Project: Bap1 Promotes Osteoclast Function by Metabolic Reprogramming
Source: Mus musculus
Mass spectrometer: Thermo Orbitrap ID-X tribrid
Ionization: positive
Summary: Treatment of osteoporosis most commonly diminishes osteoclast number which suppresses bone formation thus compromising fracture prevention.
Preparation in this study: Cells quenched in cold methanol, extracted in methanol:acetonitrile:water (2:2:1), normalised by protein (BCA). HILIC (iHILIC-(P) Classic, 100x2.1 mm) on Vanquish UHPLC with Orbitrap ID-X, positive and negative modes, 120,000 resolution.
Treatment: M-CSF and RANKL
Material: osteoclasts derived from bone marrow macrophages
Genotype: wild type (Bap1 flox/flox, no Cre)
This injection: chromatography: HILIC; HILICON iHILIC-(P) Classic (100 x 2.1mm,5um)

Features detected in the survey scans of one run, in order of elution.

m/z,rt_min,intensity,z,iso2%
303.203,5.76,2.3e4,-,-
106.053,5.76,2.3e4,-,-
586.331,5.76,2.2e4,-,-
635.326,5.76,2.0e4,-,-
458.272,5.76,2.0e4,-,-
113.071,5.76,1.7e4,-,-
503.294,5.76,1.7e4,-,-
560.340,5.76,1.7e4,-,-
565.310,5.76,1.5e4,-,-
257.161,5.78,1.7e5,-,-
260.160,5.78,1.6e5,-,-
513.314,5.78,7.5e4,-,-
361.208,5.78,4.0e4,-,-
430.266,5.78,3.0e4,-,-
129.102,5.78,2.0e4,-,-
230.096,5.81,1.8e5,-,-
787.431,5.81,9.2e4,-,-
432.256,5.81,7.8e4,-,-
869.933,5.81,5.4e4,-,-
138.066,5.81,5.4e4,-,-
278.081,5.81,5.0e4,-,-
735.082,5.81,3.4e4,-,-
445.277,5.81,2.2e4,-,-
330.073,5.84,1.0e5,-,-
179.049,5.84,8.3e4,-,-
606.372,5.84,7.9e4,2,-
459.293,5.87,9.6e4,-,-
132.087,5.87,9.2e4,-,-
132.089,5.90,1.5e5,-,-
520.249,5.93,1.3e5,-,-
184.073,5.93,1.2e5,-,-
115.050,5.93,8.4e4,-,-
361.219,5.93,7.8e4,-,-
283.110,5.93,7.1e4,-,-
515.319,5.93,7.0e4,-,-
131.624,5.93,5.1e4,-,-
132.532,5.93,4.8e4,-,-
72.055,5.93,4.2e4,-,-
712.049,5.96,1.6e5,3,-
259.107,5.96,1.6e5,-,-
